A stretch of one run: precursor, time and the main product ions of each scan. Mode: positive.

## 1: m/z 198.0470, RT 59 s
m/z 140.0706 (10000)  155.0465 (3481)  128.9508 (3188)  146.9614 (2744)  176.0518 (1879)  140.0473 (1857)  164.0519 (1667)  158.9616 (1471)  100.0757 (1403)  125.0024 (1310)  123.0442 (1296)  135.9456 (1248)  198.0474 (1139)  180.0293 (1038)  88.9684 (1010)  141.0741 (1010)  174.9856 (978)  158.9969 (971)  189.0453 (971)  176.9832 (967)  98.9754 (966)  85.0285 (951)  147.0329 (847)  154.0865 (822)  97.0283 (797)  165.0436 (782)  153.9560 (703)  127.0392 (687).

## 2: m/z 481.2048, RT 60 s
m/z 319.1512 (10000)  277.1293 (5928)  302.1242 (3411)  481.2028 (3132)  320.1537 (2406)  140.0683 (1747)  278.1326 (978)  259.1192 (775)  303.1327 (580)  188.0732 (458)  319.1163 (449)  319.0980 (336)  436.1885 (319)  231.0809 (311)  284.1169 (285)  277.1015 (276).

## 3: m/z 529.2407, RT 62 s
m/z 188.0706 (10000)  205.0972 (3044)  146.0601 (2013)  189.0740 (1326)  206.1008 (455)  144.0808 (311)  159.0916 (271).

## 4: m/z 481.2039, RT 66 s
m/z 319.1511 (10000)  277.1291 (5977)  302.1239 (3193)  481.2014 (2651)  320.1538 (2196)  278.1322 (1207)  259.1187 (870)  303.1270 (634)  140.0682 (620)  231.0771 (261)  233.1396 (244)  301.1393 (243).

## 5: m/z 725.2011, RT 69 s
m/z 352.1006 (10000)  396.0903 (7573)  353.1049 (1873)  397.0935 (1727)  234.0376 (795)  352.0594 (421)  190.0492 (210).

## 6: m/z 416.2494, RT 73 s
m/z 209.1384 (10000)  103.0754 (3220)  210.1421 (1456)  89.0598 (1188)  133.0858 (1047)  122.0285 (724)  147.1015 (551)  296.1048 (500)  86.0973 (497)  140.0699 (412)  124.0242 (314)  165.1143 (304).

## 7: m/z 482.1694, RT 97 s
m/z 181.0860 (10000)  137.0597 (5884)  151.0755 (3623)  140.0700 (1881)  182.0920 (1322)  119.0495 (943)  85.0291 (498)  138.0647 (459)  231.0347 (252)  110.0721 (235)  156.0785 (208).

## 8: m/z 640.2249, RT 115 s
m/z 161.0599 (10000)  193.0860 (8218)  133.0648 (2245)  209.0810 (1370)  162.0640 (1353)  194.0894 (1228)  105.0700 (980)  177.0552 (735)  299.0653 (693)  207.0649 (657)  447.3475 (465)  268.0810 (456)  149.0603 (435)  85.0294 (424)  127.0404 (424)  86.0974 (420)  181.0885 (397)  124.0408 (363)  208.0640 (331)  87.0449 (326)  147.0464 (288)  131.0505 (286)  134.0697 (275)  175.0403 (221)  178.0510 (202).

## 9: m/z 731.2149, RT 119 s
m/z 178.0499 (10000)  357.1092 (3618)  194.0448 (3062)  196.0606 (2949)  166.0500 (2556)  88.0393 (1248)  212.0554 (1194)  358.1131 (1147)  150.0550 (1117)  179.0534 (1023)  329.1559 (546)  136.0759 (545)  312.0893 (517)  177.0546 (483)  359.1075 (468)  225.0617 (314)  86.0964 (307)  197.0645 (295)  130.0879 (252)  447.3547 (241)  195.0511 (233)  167.0556 (214)  570.2184 (212)  85.0293 (201).

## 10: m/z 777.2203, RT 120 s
m/z 194.0448 (10000)  224.0554 (9546)  166.0499 (8765)  196.0605 (6045)  212.0553 (3901)  242.0658 (2319)  181.0368 (1251)  225.0592 (1219)  195.0483 (999)  167.0534 (818)  197.0638 (675)  153.0544 (578)  137.0471 (516)  123.0440 (497)  138.0550 (431)  110.0600 (431)  213.0589 (415)  95.0491 (278)  122.0601 (262)  447.3461 (253)  243.0689 (236)  85.0285 (215).

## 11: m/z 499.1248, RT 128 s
m/z 330.1095 (10000)  162.0551 (8447)  167.0704 (5962)  177.0547 (5791)  315.0855 (5186)  190.0500 (2925)  383.1493 (2837)  331.1133 (2539)  217.0862 (2274)  208.0606 (2094)  351.1222 (1750)  343.1184 (1516)  316.0895 (1315)  205.0892 (1255)  247.0970 (1230)  323.1266 (1196)  291.1023 (1069)  145.0287 (1031)  107.0491 (1028)  109.0285 (942)  384.1519 (902)  401.1592 (763)  127.0389 (714)  269.0807 (709)  263.1113 (707)  147.0457 (646)  319.1020 (619)  85.0293 (604).

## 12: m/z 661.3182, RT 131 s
m/z 177.0546 (10000)  661.3226 (4751)  162.0552 (3411)  234.1127 (3162)  97.0284 (2461)  145.0288 (2235)  180.0878 (2222)  178.0588 (1710)  181.0523 (1653)  211.0604 (1538)  190.0527 (1490)  322.2178 (1217)  499.2753 (901)  208.0636 (889)  235.1194 (865)  277.0745 (856)  147.0453 (782)  127.0393 (631)  304.2049 (480)  323.2200 (477)  484.2707 (469)  109.0294 (466)  498.2654 (455)  249.0781 (420)  151.0409 (368)  130.0666 (361)  146.0332 (350)  131.0506 (303).

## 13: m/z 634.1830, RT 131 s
m/z 121.0285 (10000)  162.0551 (9102)  190.0500 (3289)  208.0605 (2159)  139.0391 (1309)  265.0703 (1305)  109.0286 (1168)  163.0587 (976)  314.1710 (952)  334.0921 (922)  122.0318 (765)  217.1183 (629)  127.0390 (607)  97.0286 (592)  81.0337 (592)  283.0808 (487)  191.0534 (447)  316.0813 (400)  85.0286 (349)  86.0965 (341)  177.0548 (288)  447.3458 (240)  266.0736 (240)  151.0390 (236)  209.0634 (225)  352.1013 (210)  247.0597 (208).

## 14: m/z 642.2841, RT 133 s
m/z 209.0809 (10000)  181.0859 (5210)  121.0285 (3892)  149.0598 (3755)  131.0492 (1577)  181.0502 (1473)  210.0886 (1455)  85.0285 (1214)  177.0549 (1136)  121.0647 (894)  193.0861 (798)  163.0777 (709)  182.0927 (605)  265.0702 (558)  127.0389 (550)  139.0390 (547)  97.0284 (530)  371.1339 (518)  145.0515 (421)  191.0704 (403)  150.0634 (366)  447.3459 (344)  209.0534 (334)  93.0699 (319)  162.0551 (311)  103.0542 (291)  283.0807 (289)  122.0320 (276).

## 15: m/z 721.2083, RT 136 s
m/z 162.0551 (10000)  190.0499 (4004)  208.0605 (2773)  109.0285 (1102)  163.0586 (1075)  334.0921 (750)  316.0810 (684)  127.0390 (604)  191.0533 (588)  352.1032 (551)  270.0759 (488)  209.0640 (364)  81.0338 (290)  262.0709 (281)  478.1338 (249)  204.0663 (215)  146.0599 (208)  298.0707 (204)  447.3493 (204).

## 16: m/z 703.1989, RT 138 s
m/z 162.0550 (10000)  190.0498 (3677)  208.0604 (2035)  163.0584 (966)  109.0284 (896)  316.0814 (693)  334.0917 (593)  270.0757 (585)  127.0390 (474)  191.0533 (381)  352.1026 (323)  298.0703 (282)  262.0707 (282)  209.0636 (217)  81.0336 (209).

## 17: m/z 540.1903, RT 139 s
m/z 209.0809 (10000)  149.0598 (4233)  177.0547 (3472)  181.0859 (3032)  121.0648 (1415)  153.0910 (1384)  210.0842 (1335)  93.0335 (1238)  106.0413 (909)  125.0597 (754)  223.0424 (724)  178.0581 (399)  150.0641 (374)  182.0895 (356)  191.0703 (290)  167.0705 (275)  93.0699 (265)  151.0756 (252)  91.0542 (224).

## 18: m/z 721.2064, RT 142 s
m/z 162.0551 (10000)  190.0499 (4504)  208.0606 (3274)  109.0286 (1346)  163.0586 (1085)  316.0812 (1034)  334.0923 (980)  127.0392 (693)  270.0761 (561)  191.0538 (532)  352.1032 (507)  231.1381 (455)  213.1279 (432)  207.0653 (427)  151.0393 (406)  147.0439 (371)  209.0637 (370)  81.0338 (344)  478.1343 (336)  298.0712 (299)  85.0287 (290)  166.0499 (265)  262.0710 (233)  447.3480 (231)  335.0968 (220)  97.0294 (204)  204.0690 (204)  317.0910 (204).

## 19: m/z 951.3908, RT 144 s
m/z 147.0442 (10000)  204.1022 (4509)  162.0551 (3667)  789.3348 (1821)  292.2016 (1456)  148.0475 (972)  790.3365 (943)  190.0500 (870)  438.2393 (850)  119.0493 (831)  951.3862 (721)  203.1180 (690)  274.1912 (638)  275.1797 (555)  205.1056 (553)  208.0608 (440)  218.1184 (401)  221.1287 (390)  163.0587 (319)  91.0543 (315)  109.0286 (314)  643.2939 (271)  439.2509 (263)  293.2054 (261).

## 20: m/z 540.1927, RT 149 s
m/z 209.0810 (10000)  149.0599 (4019)  177.0547 (3977)  181.0860 (3198)  147.0442 (2695)  204.1019 (1877)  121.0649 (1493)  153.0912 (1388)  210.0845 (1387)  93.0335 (1272)  109.0284 (997)  106.0414 (860)  127.0390 (817)  125.0598 (797)  174.1128 (649)  178.0583 (608)  504.2504 (563)  85.0285 (536)  358.2125 (515)  138.0931 (507)  182.0900 (456)  447.3477 (453)  151.0752 (441)  150.0650 (419)  292.2064 (373)  119.0505 (369)  275.1797 (363)  223.0457 (362).

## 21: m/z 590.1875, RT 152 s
m/z 162.0551 (10000)  147.0442 (3665)  190.0499 (3118)  208.0606 (2269)  163.0587 (1032)  109.0285 (853)  127.0390 (499)  590.1883 (447)  177.0549 (436)  460.2204 (394)  148.0480 (393)  191.0534 (354)  85.0286 (325)  334.0928 (321)  203.0819 (307)  209.0641 (297)  221.0818 (288)  270.0770 (272)  207.0660 (268)  447.3463 (264)  81.0338 (246)  316.0814 (231)  146.0620 (220)  86.0974 (215)  119.0506 (211)  97.0295 (210).

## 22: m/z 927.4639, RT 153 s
m/z 460.2208 (10000)  490.2313 (9033)  461.2238 (3057)  491.2344 (2898)  492.2375 (315)  462.2263 (271).

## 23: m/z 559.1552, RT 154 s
m/z 162.0551 (10000)  190.0500 (3101)  208.0606 (2383)  163.0586 (1071)  109.0285 (902)  203.0817 (704)  127.0390 (461)  334.0922 (334)  191.0533 (327)  209.0639 (325)  177.0547 (314)  316.0817 (247)  270.0764 (244)  262.0706 (243)  97.0286 (242)  147.0442 (203).

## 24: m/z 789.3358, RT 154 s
m/z 147.0441 (10000)  204.1021 (4277)  162.0551 (3015)  789.3350 (2428)  292.2015 (1321)  148.0475 (977)  438.2389 (883)  190.0499 (854)  119.0492 (739)  203.1179 (640)  274.1912 (632)  205.1055 (548)  643.2971 (457)  275.1729 (448)  208.0602 (381)  218.1178 (365)  221.1286 (308)  163.0586 (304)  439.2419 (257)  91.0542 (247)  207.0654 (234)  293.2049 (221)  644.3016 (203)  109.0286 (201).

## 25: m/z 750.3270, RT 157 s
m/z 147.0441 (10000)  204.1021 (5635)  177.0547 (5220)  750.3238 (3899)  151.0391 (1753)  121.0285 (1656)  292.2011 (1449)  162.0551 (1246)  145.0285 (1223)  148.0475 (1068)  203.1178 (997)  468.2488 (854)  274.1910 (853)  205.1054 (835)  119.0492 (717)  604.2884 (592)  275.1797 (591)  146.0601 (583)  178.0584 (469)  438.2386 (452)  109.0296 (437)  190.0499 (391)  218.1209 (370)  221.1319 (344)  605.2996 (326)  127.0406 (319)  469.2610 (286)  293.2100 (285).

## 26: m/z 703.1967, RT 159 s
m/z 162.0550 (10000)  190.0498 (3960)  208.0604 (2439)  163.0585 (1044)  109.0285 (943)  205.0473 (869)  316.0813 (820)  334.0917 (667)  127.0390 (597)  270.0756 (564)  177.0549 (443)  191.0532 (411)  352.1029 (390)  298.0707 (340)  147.0440 (301)  262.0705 (297)  209.0635 (284)  81.0335 (266).

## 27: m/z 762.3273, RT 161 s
m/z 147.0441 (10000)  204.1021 (5259)  762.3254 (2805)  163.0390 (2467)  162.0548 (1946)  177.0546 (1733)  161.0601 (1390)  231.1378 (1277)  616.2857 (1036)  148.0477 (978)  203.1180 (736)  292.2015 (731)  127.0404 (688)  205.1081 (652)  109.0296 (641)  207.0684 (617)  275.1798 (586)  190.0522 (583)  213.1305 (572)  215.0716 (565)  119.0506 (546)  409.1187 (541)  617.3026 (532)  274.1959 (524)  438.2462 (495)  181.0516 (484)  121.0296 (474)  81.0344 (428).

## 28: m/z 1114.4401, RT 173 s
m/z 147.0442 (10000)  177.0548 (4587)  204.1021 (3491)  119.0492 (1151)  145.0286 (1105)  148.0475 (946)  207.0654 (612)  205.1057 (515)  203.1178 (505)  1114.4452 (463)  91.0543 (463)  162.0549 (449)  178.0582 (447)  776.3420 (443)  274.1910 (431)  218.1183 (301)  630.3040 (283)  292.2015 (258)  612.2884 (233)  175.0390 (224)  542.2023 (204).

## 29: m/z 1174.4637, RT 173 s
m/z 147.0442 (10000)  207.0654 (4536)  204.1022 (3042)  177.0548 (2023)  175.0391 (1719)  119.0493 (1405)  148.0476 (827)  145.0285 (668)  91.0544 (624)  234.1129 (557)  203.1180 (534)  162.0573 (514)  208.0693 (491)  205.1056 (397)  1174.4579 (375)  274.1909 (347)  218.1179 (345)  660.3119 (270)  572.2126 (247)  642.3030 (243)  806.3533 (221)  351.1070 (204)  178.0608 (202).

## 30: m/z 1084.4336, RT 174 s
m/z 147.0442 (10000)  204.1022 (3076)  177.0547 (2915)  119.0493 (1184)  148.0475 (948)  162.0551 (793)  145.0284 (587)  203.1181 (550)  1084.4296 (513)  91.0543 (478)  207.0684 (466)  274.1902 (314)  205.1054 (308)  776.3538 (272)  218.1207 (262)  109.0297 (255)  190.0529 (241)  127.0406 (236)  178.0604 (225)  600.3026 (212)  746.3414 (205)  292.2057 (203).

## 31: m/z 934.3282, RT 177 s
m/z 207.0654 (10000)  177.0548 (7124)  191.0703 (5752)  308.0907 (5615)  179.0485 (4768)  161.0598 (3557)  181.0497 (3413)  209.0811 (3152)  162.0221 (2405)  175.0390 (2363)  162.0572 (2352)  76.0218 (1792)  193.0864 (1760)  167.0704 (1713)  147.0441 (1613)  233.0626 (1276)  263.0916 (1262)  145.0287 (1138)  208.0694 (1014)  149.0599 (928)  133.0649 (894)  181.0887 (882)  369.1166 (854)  447.3455 (830)  109.0285 (809)  131.0493 (788)  309.0938 (781)  190.0527 (768).

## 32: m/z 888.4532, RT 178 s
m/z 147.0442 (10000)  204.1022 (2883)  888.4497 (1725)  148.0475 (967)  119.0493 (803)  162.0551 (657)  207.0653 (630)  177.0548 (531)  205.1056 (395)  454.2547 (390)  274.1911 (384)  91.0542 (366)  203.1180 (354)  218.1178 (354)  436.2443 (318)  366.1544 (273)  600.2925 (248)  146.0604 (222)  175.0387 (222)  232.0712 (211)  190.0497 (203).

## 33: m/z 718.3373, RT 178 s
m/z 147.0442 (10000)  204.1021 (3452)  718.3339 (2312)  119.0493 (1362)  148.0476 (928)  292.2016 (852)  203.1179 (543)  274.1911 (533)  572.2988 (501)  205.1056 (488)  177.0549 (473)  438.2400 (413)  207.0654 (401)  162.0549 (399)  218.1178 (383)  275.1727 (325)  91.0543 (323)  191.0703 (320)  573.3000 (217)  439.2434 (208).

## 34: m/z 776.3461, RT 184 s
m/z 147.0442 (10000)  204.1022 (5522)  450.2394 (5459)  177.0548 (3662)  275.1752 (2252)  630.3022 (1875)  162.0551 (1637)  451.2439 (1548)  468.2494 (1451)  145.0289 (1012)  207.0652 (941)  119.0491 (803)  148.0477 (803)  146.0602 (743)  205.1084 (742)  612.2881 (679)  109.0284 (657)  600.2888 (641)  776.3406 (618)  127.0393 (602)  190.0505 (601)  469.2594 (576)  247.1479 (565)  463.1936 (500)  631.3195 (497)  203.1210 (452)  131.0506 (441)  438.2473 (438).

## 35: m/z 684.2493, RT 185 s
m/z 131.0493 (10000)  163.0755 (4382)  162.0551 (1844)  177.0550 (1453)  147.0443 (1277)  132.0527 (1174)  103.0543 (983)  207.0659 (840)  127.0393 (695)  190.0499 (598)  109.0298 (492)  205.0504 (478)  164.0812 (476)  204.1049 (455)  213.1306 (421)  447.3530 (396)  146.0622 (387)  86.0974 (359)  167.0719 (316).

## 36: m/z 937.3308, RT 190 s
m/z 463.1841 (10000)  162.0551 (3005)  464.1868 (2773)  177.0548 (2712)  146.0603 (2040)  207.0655 (1545)  147.0442 (1143)  190.0500 (1108)  174.0554 (798)  433.1747 (780)  145.0287 (757)  175.0391 (742)  109.0287 (699)  127.0394 (601)  208.0655 (480)  178.0607 (474)  192.0684 (426)  465.1984 (375)  213.1310 (361)  161.0623 (359)  131.0509 (357)  163.0611 (340)  204.1050 (338)  181.0514 (294)  163.0400 (277)  447.3514 (253)  85.0289 (220).

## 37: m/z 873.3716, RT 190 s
m/z 433.1736 (10000)  463.1841 (9170)  464.1874 (2654)  434.1769 (2607)  177.0549 (806)  162.0548 (548)  147.0443 (425)  207.0651 (409)  146.0600 (347)  435.1793 (249)  145.0287 (240)  465.1897 (217)  109.0287 (207).

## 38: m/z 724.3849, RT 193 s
m/z 147.0442 (10000)  204.1021 (3245)  724.3824 (2954)  177.0549 (1946)  162.0552 (1406)  207.0652 (1115)  148.0477 (1074)  292.2018 (899)  203.1181 (658)  274.1913 (626)  140.0681 (591)  145.0291 (543)  578.3441 (530)  438.2437 (517)  109.0294 (452)  119.0506 (449)  127.0407 (433)  205.1082 (424)  190.0529 (422)  146.0622 (416)  218.1212 (403)  137.0617 (380)  175.0416 (375)  213.1302 (359)  81.0344 (327)  131.0508 (321)  387.1512 (290)  447.3504 (248).

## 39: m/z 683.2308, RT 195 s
m/z 205.0474 (10000)  683.2318 (2896)  147.0443 (1451)  206.0538 (1185)  162.0574 (909)  177.0550 (906)  458.1549 (726)  207.0663 (710)  245.0781 (687)  232.0708 (665)  459.1625 (482)  163.0392 (463)  127.0406 (391)  204.1052 (383)  190.0532 (346)  213.1307 (320)  86.0974 (303)  218.0584 (294)  199.0743 (290)  181.0522 (287)  120.0823 (279)  109.0299 (276)  653.2327 (266)  175.0419 (246)  661.3750 (238)  81.0341 (212)  137.0609 (210).

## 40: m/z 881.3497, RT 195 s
m/z 463.1842 (10000)  464.1877 (2769)  177.0549 (1268)  162.0551 (1021)  207.0658 (568)  146.0601 (551)  147.0442 (442)  465.1891 (326)  175.0392 (301)  109.0285 (298)  190.0500 (274)  145.0286 (273)  127.0407 (238)  174.0574 (214)  208.0648 (210).

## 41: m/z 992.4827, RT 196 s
m/z 147.0443 (10000)  204.1023 (3208)  213.1277 (2874)  162.0551 (2156)  207.0656 (1760)  177.0549 (1611)  974.4622 (1467)  146.0602 (1240)  975.4689 (983)  119.0492 (888)  148.0480 (759)  190.0529 (710)  175.0392 (651)  208.0655 (517)  174.0580 (512)  214.1342 (484)  145.0305 (479)  274.1958 (460)  203.1212 (448)  109.0297 (431)  205.1087 (426)  91.0551 (376)  127.0410 (349)  666.3900 (337)  454.2646 (335)  600.3053 (332)  976.4858 (304)  218.1211 (301).

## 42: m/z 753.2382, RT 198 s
m/z 205.0474 (10000)  301.0681 (2661)  177.0548 (1641)  146.0604 (1465)  207.0658 (1035)  147.0445 (1020)  206.0508 (930)  213.1287 (681)  127.0392 (595)  302.0727 (583)  162.0550 (560)  134.0449 (529)  625.1728 (517)  131.0508 (504)  204.1053 (430)  109.0296 (413)  174.0579 (381)  145.0304 (373)  167.0727 (348)  175.0414 (341)  529.1761 (333)  691.4036 (333)  85.0294 (309)  86.0974 (304)  145.0510 (285).

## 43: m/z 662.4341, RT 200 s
m/z 117.0911 (10000)  147.0443 (6772)  177.0549 (4939)  175.1331 (4614)  233.1786 (1863)  162.0553 (1567)  115.0768 (1371)  207.0686 (1339)  127.0406 (1298)  181.0524 (1227)  447.3553 (1157)  182.0558 (1121)  483.3623 (1100)  213.1296 (1096)  204.1052 (1036)  118.0959 (1018)  148.0494 (903)  145.0298 (890)  85.0292 (882)  119.0501 (803)  261.1269 (531)  163.0408 (515)  109.0293 (485)  131.0506 (458)  86.0972 (454)  176.1386 (447)  175.0412 (425)  137.0612 (404).

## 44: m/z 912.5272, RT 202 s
m/z 147.0442 (10000)  204.1022 (4429)  148.0475 (1031)  177.0548 (874)  876.4998 (870)  119.0494 (781)  736.3806 (776)  203.1182 (775)  776.4114 (746)  292.2016 (735)  877.5038 (698)  274.1915 (671)  162.0551 (632)  207.0659 (551)  146.0601 (532)  205.1056 (460)  894.5104 (454)  438.2391 (432)  218.1210 (410)  777.4208 (396)  275.1791 (394)  895.5132 (373)  737.3812 (354)  91.0544 (333)  475.1941 (315)  127.0406 (308)  109.0286 (299)  794.4366 (264).

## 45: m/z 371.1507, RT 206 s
m/z 167.0705 (10000)  137.0599 (6523)  175.0755 (6108)  187.0753 (4304)  219.0653 (2496)  271.0962 (2250)  239.0704 (1915)  147.0442 (1676)  211.1121 (1406)  107.0492 (1326)  151.0410 (1299)  161.0602 (1290)  86.0966 (1246)  309.1105 (1199)  124.0873 (1188)  281.1176 (1177)  201.0576 (1107)  168.0746 (1072)  187.0396 (954)  341.1383 (938)  160.0541 (902)  129.0713 (882)  131.0508 (850)  199.0781 (726)  249.0945 (695)  277.0894 (691)  289.0908 (688)  191.0733 (683).

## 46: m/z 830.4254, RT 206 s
m/z 147.0442 (10000)  213.1275 (7612)  204.1022 (6611)  812.4122 (4761)  813.4154 (3057)  292.2016 (2185)  438.2390 (1272)  214.1309 (1230)  274.1912 (1123)  148.0475 (1027)  203.1180 (931)  814.4213 (856)  205.1055 (825)  275.1729 (800)  119.0493 (791)  666.3749 (612)  218.1179 (593)  357.1701 (458)  221.1284 (424)  439.2417 (401)  293.2049 (386)  375.1798 (354)  177.0550 (337)  91.0543 (323)  667.3765 (303)  112.1119 (273)  231.1380 (270)  107.0494 (264).

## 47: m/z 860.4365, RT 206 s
m/z 213.1276 (10000)  177.0548 (9512)  204.1022 (7505)  842.4236 (4185)  468.2496 (3984)  292.2017 (3010)  147.0442 (2986)  843.4271 (2747)  145.0285 (2556)  214.1312 (1514)  274.1910 (1313)  844.4322 (1278)  275.1740 (1207)  469.2530 (1133)  322.2125 (1125)  203.1179 (1116)  178.0582 (910)  205.1053 (889)  234.1129 (797)  357.1700 (784)  109.0285 (749)  248.1282 (646)  293.2052 (619)  231.1380 (591)  221.1288 (562)  185.1327 (543)  127.0388 (502)  162.0550 (488).

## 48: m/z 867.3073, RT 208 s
m/z 397.1286 (10000)  167.0704 (6260)  181.0497 (4673)  398.1323 (2942)  177.0549 (2732)  162.0573 (1538)  207.0654 (1531)  365.1020 (1407)  209.0807 (1288)  337.1069 (1252)  219.0688 (1236)  147.0444 (1116)  233.0807 (1082)  195.0681 (1033)  173.0601 (1021)  203.0705 (843)  369.1341 (830)  123.0457 (826)  415.1379 (798)  217.0866 (745)  179.0731 (738)  234.0882 (737)  191.0707 (732)  366.1083 (719)  201.0580 (700)  161.0620 (697)  385.1350 (681)  213.1305 (659).

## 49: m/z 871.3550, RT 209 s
m/z 177.0548 (10000)  871.3543 (6831)  181.0497 (2871)  145.0284 (2139)  162.0573 (1509)  207.0652 (1414)  381.1334 (1256)  397.1291 (1198)  146.0603 (1143)  167.0728 (1083)  291.1333 (945)  147.0442 (840)  190.0499 (740)  131.0495 (730)  109.0296 (638)  545.1910 (629)  175.0416 (602)  137.0614 (598)  174.0577 (543)  265.1582 (502)  161.0618 (494)  127.0404 (428)  213.1308 (405)  409.1338 (375)  565.2093 (373)  195.0666 (281)  163.0405 (229)  204.1039 (218).

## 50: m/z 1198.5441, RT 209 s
m/z 147.0442 (10000)  177.0548 (5215)  213.1275 (4827)  204.1023 (3894)  207.0653 (3420)  162.0552 (1780)  145.0286 (1531)  119.0493 (1423)  175.0391 (1254)  146.0603 (1111)  148.0474 (859)  190.0501 (828)  234.1122 (827)  214.1310 (796)  91.0542 (741)  109.0296 (689)  178.0607 (630)  203.1206 (596)  174.0574 (540)  1181.5447 (528)  127.0403 (521)  1180.5389 (475)  107.0501 (464)  806.3642 (456)  205.1083 (421)  447.3530 (227)  218.1203 (225)  231.1419 (215).

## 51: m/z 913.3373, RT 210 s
m/z 463.1841 (10000)  913.3368 (3005)  464.1873 (2778)  147.0443 (2598)  287.1364 (2372)  242.0790 (1815)  177.0571 (1141)  162.0553 (1011)  204.1052 (877)  256.0942 (754)  106.0264 (743)  137.0704 (701)  146.0620 (623)  207.0650 (585)  243.0848 (500)  148.0479 (482)  213.1309 (390)  127.0408 (357)  119.0504 (349)  228.0669 (338)  190.0527 (337)  131.0508 (316)  175.0412 (307)  274.1079 (302)  288.1439 (289)  463.0908 (285)  174.0575 (284)  479.1883 (263).

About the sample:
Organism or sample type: Zea mays
Mass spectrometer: Q-Exactive
Preparation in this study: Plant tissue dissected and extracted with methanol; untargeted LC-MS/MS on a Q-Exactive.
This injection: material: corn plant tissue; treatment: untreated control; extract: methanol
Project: Corn-Bacillus Interaction V
Keywords: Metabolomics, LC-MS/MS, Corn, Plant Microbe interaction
